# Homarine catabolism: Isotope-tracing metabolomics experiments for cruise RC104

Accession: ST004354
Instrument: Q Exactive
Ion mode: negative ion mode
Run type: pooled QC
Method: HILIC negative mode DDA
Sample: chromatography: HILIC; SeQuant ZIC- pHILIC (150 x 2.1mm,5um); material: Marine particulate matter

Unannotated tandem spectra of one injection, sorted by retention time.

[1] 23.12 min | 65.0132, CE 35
{65.013, 999}
{64.006, 26}

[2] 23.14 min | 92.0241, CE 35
{65.013, 999}
{92.024, 589}
{50.002, 60}
{64.018, 17}
{65.997, 15}
{51.006, 15}
{64.005, 11}

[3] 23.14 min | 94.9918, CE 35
{94.992, 999}
{76.969, 325}
{58.971, 30}
{68.013, 27}
{67.029, 7}
{50.002, 6}
{78.918, 5}

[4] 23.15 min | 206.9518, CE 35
{206.952, 999}
{132.983, 68}
{74.993, 22}
{148.961, 9}
{180.077, 8}
{188.942, 8}
{109.039, 7}
{65.997, 7}
{121.040, 6}
{83.024, 5}

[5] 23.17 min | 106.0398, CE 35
{106.040, 999}
{65.013, 150}
{64.018, 102}
{79.029, 12}
{57.978, 6}
{89.894, 5}
{55.926, 5}

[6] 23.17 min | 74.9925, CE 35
{74.993, 999}
{59.966, 10}
{72.992, 6}

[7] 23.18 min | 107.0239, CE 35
{65.013, 999}
{65.997, 116}
{64.005, 61}
{66.009, 55}
{79.029, 18}
{64.018, 13}
{103.919, 13}

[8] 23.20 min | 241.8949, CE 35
{74.993, 999}
{241.896, 808}
{228.933, 294}
{94.992, 263}
{215.094, 223}
{65.013, 218}
{228.905, 211}
{221.898, 184}
{195.920, 166}
{215.057, 154}

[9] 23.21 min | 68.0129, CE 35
{68.013, 999}
{50.002, 354}
{65.997, 30}

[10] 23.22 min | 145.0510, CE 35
{118.040, 999}
{145.051, 603}
{77.013, 120}
{65.013, 86}
{105.032, 69}
{104.024, 55}
{64.018, 53}
{91.029, 39}
{90.009, 35}
{119.024, 33}

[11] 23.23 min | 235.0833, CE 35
{74.993, 999}
{220.146, 953}
{168.961, 943}
{208.953, 746}
{212.972, 716}
{194.964, 611}
{212.916, 531}
{235.084, 487}
{65.013, 449}
{82.040, 444}

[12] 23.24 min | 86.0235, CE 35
{86.024, 999}
{68.013, 38}
{59.013, 29}
{57.992, 29}
{58.029, 24}
{75.883, 15}
{75.875, 13}
{66.905, 12}
{59.015, 12}
{66.925, 12}

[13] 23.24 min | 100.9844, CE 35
{58.029, 999}
{56.995, 359}
{74.993, 297}
{57.033, 285}
{60.992, 206}
{83.024, 131}
{73.040, 100}
{63.982, 76}
{59.024, 71}

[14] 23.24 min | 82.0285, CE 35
{82.029, 999}
{65.997, 88}
{64.018, 58}
{66.009, 32}
{55.018, 14}

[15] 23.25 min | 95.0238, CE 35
{76.969, 999}
{95.024, 166}
{68.013, 104}
{58.971, 78}
{78.918, 20}
{67.029, 19}
{50.002, 19}

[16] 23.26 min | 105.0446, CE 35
{105.045, 999}
{64.018, 266}
{65.013, 52}
{78.034, 24}
{90.970, 9}
{102.922, 8}

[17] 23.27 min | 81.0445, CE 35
{81.045, 999}
{65.013, 156}
{64.018, 51}

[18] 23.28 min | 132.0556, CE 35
{91.029, 999}
{132.056, 825}
{67.029, 661}
{105.045, 265}
{81.045, 211}
{65.013, 158}
{64.018, 58}
{77.013, 47}
{50.003, 46}
{58.029, 28}

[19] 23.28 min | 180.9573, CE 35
{74.993, 999}
{140.965, 483}
{158.975, 170}
{82.040, 70}
{154.040, 46}
{180.957, 34}
{124.050, 27}
{138.066, 23}
{65.997, 23}
{97.040, 20}

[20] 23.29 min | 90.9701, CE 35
{90.970, 999}
{50.002, 156}
{74.990, 117}
{64.018, 34}
{65.013, 18}
{72.006, 8}
{77.903, 7}

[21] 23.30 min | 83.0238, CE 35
{83.024, 999}
{65.013, 24}
{68.000, 12}
{65.997, 8}

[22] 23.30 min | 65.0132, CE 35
{65.013, 999}
{64.005, 29}

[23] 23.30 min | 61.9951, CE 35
{61.987, 999}
{61.995, 626}
{60.992, 9}

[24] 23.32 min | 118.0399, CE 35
{118.040, 999}
{91.029, 579}
{94.992, 484}
{65.013, 460}
{64.018, 404}
{77.013, 228}
{67.029, 100}
{50.002, 86}
{92.013, 79}
{91.012, 75}

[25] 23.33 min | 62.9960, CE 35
{62.996, 999}
{60.992, 6}

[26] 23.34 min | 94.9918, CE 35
{94.992, 999}
{76.969, 367}
{68.013, 39}
{58.971, 30}
{78.918, 9}
{67.029, 7}
{50.002, 6}

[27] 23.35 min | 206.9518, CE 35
{206.952, 999}
{132.983, 70}
{74.993, 17}
{148.961, 12}
{82.040, 10}
{124.051, 10}
{164.046, 9}
{65.997, 9}
{123.055, 9}
{121.040, 8}

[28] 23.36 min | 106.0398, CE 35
{106.040, 999}
{65.013, 149}
{64.018, 106}
{79.029, 10}
{65.997, 8}

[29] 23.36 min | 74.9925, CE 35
{74.993, 999}
{72.992, 14}
{59.966, 12}
{57.992, 6}

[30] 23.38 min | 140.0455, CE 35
{82.040, 999}
{74.993, 835}
{83.024, 519}
{140.045, 250}
{98.035, 137}
{98.023, 119}
{97.039, 82}
{111.019, 57}
{110.035, 56}
{112.050, 44}

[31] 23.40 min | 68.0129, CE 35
{68.013, 999}
{50.002, 333}
{65.997, 34}

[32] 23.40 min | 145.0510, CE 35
{118.040, 999}
{145.051, 540}
{77.013, 109}
{65.013, 102}
{119.024, 59}
{91.029, 53}
{64.018, 49}
{105.032, 42}
{104.024, 38}
{90.008, 36}

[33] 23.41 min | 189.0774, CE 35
{148.961, 999}
{148.051, 194}
{162.066, 175}
{74.993, 167}
{189.078, 151}
{106.040, 118}
{65.997, 113}
{147.067, 93}
{65.013, 93}
{174.940, 72}

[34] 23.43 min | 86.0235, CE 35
{86.024, 999}
{68.013, 34}
{58.029, 28}
{57.992, 27}
{59.013, 23}
{67.041, 11}
{76.091, 9}
{58.005, 9}

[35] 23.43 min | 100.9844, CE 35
{58.029, 999}
{56.995, 434}
{83.024, 240}
{57.033, 174}
{60.992, 168}
{74.993, 157}
{73.039, 106}
{59.024, 91}
{73.028, 74}
{57.992, 63}

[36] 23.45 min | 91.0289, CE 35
{91.029, 999}
{50.002, 206}
{74.990, 116}
{64.018, 52}
{65.013, 27}
{64.006, 12}
{59.966, 10}
{50.946, 8}
{88.091, 8}
{76.039, 8}

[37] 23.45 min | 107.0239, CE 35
{65.013, 999}
{65.997, 155}
{107.024, 137}
{64.006, 62}
{66.009, 48}
{64.018, 20}
{79.029, 17}

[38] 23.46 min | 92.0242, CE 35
{65.013, 999}
{92.024, 509}
{50.002, 59}
{64.018, 16}
{65.997, 16}
{64.005, 13}
{51.006, 12}

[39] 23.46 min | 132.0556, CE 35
{91.029, 999}
{132.056, 876}
{67.029, 676}
{105.045, 312}
{81.045, 176}
{65.013, 162}
{64.018, 80}
{77.013, 71}
{50.002, 37}
{58.029, 30}

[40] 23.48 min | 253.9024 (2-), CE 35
{240.913, 999}
{253.902, 807}
{74.993, 508}
{241.413, 199}
{207.927, 168}
{220.917, 145}
{354.875, 121}
{455.847, 119}
{227.923, 104}
{249.930, 102}

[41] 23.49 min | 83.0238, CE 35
{83.024, 999}
{65.013, 32}
{68.000, 20}
{65.997, 9}
{56.000, 6}

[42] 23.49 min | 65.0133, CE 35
{65.013, 999}
{64.006, 32}

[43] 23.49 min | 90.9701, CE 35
{90.970, 999}
{50.002, 196}
{74.990, 118}
{64.018, 34}
{65.013, 22}
{59.966, 9}

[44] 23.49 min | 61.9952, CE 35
{61.987, 999}
{61.995, 631}
{60.992, 8}

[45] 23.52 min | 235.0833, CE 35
{235.084, 999}
{168.960, 896}
{164.046, 891}
{74.992, 886}
{194.952, 862}
{208.073, 812}
{208.954, 807}
{194.964, 761}
{208.063, 750}
{68.013, 732}

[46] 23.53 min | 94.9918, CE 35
{94.992, 999}
{76.969, 391}
{68.013, 56}
{58.971, 25}
{78.918, 10}
{67.029, 8}
{50.002, 7}

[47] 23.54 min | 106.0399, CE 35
{106.040, 999}
{65.013, 154}
{64.018, 99}
{79.029, 11}
{65.997, 9}

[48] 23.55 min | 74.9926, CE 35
{74.993, 999}
{72.992, 17}
{57.992, 14}
{59.966, 10}

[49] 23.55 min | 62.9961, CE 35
{62.996, 999}
{60.992, 5}

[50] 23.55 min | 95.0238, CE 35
{76.969, 999}
{95.024, 191}
{68.013, 134}
{58.971, 61}
{78.918, 24}
{67.029, 21}
{50.002, 17}
{65.013, 13}
{65.997, 13}

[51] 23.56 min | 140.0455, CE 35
{82.040, 999}
{74.993, 650}
{83.024, 491}
{140.046, 289}
{98.035, 117}
{98.024, 93}
{97.039, 83}
{110.035, 57}
{113.035, 47}
{95.024, 46}

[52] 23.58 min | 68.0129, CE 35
{68.013, 999}
{50.002, 312}
{65.997, 36}

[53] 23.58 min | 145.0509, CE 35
{118.040, 999}
{145.051, 567}
{77.013, 119}
{65.013, 94}
{104.024, 83}
{91.029, 65}
{64.018, 52}
{119.024, 51}
{65.997, 41}
{105.032, 40}

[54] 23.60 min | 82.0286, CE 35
{82.029, 999}
{65.997, 91}
{64.018, 50}
{66.008, 19}
{55.018, 14}

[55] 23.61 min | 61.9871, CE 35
{61.987, 999}
{61.995, 608}
{60.992, 11}

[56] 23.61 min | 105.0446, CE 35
{105.045, 999}
{64.018, 239}
{65.013, 54}
{78.034, 20}
{102.922, 7}
{90.970, 6}

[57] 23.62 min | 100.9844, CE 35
{58.029, 999}
{56.995, 524}
{60.992, 261}
{83.024, 172}
{57.033, 171}
{73.039, 158}
{74.993, 151}
{59.024, 107}
{57.992, 92}
{74.023, 89}

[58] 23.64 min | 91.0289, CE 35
{91.029, 999}
{50.002, 224}
{74.990, 86}
{64.018, 54}
{65.013, 27}
{59.966, 9}
{75.937, 7}

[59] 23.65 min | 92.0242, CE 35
{65.013, 999}
{92.024, 488}
{50.002, 50}
{64.005, 15}
{65.997, 14}
{64.018, 11}

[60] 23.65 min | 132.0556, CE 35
{91.029, 999}
{132.056, 796}
{67.029, 681}
{105.045, 289}
{81.045, 203}
{65.013, 191}
{77.013, 76}
{64.018, 67}
{50.002, 42}
{106.040, 21}
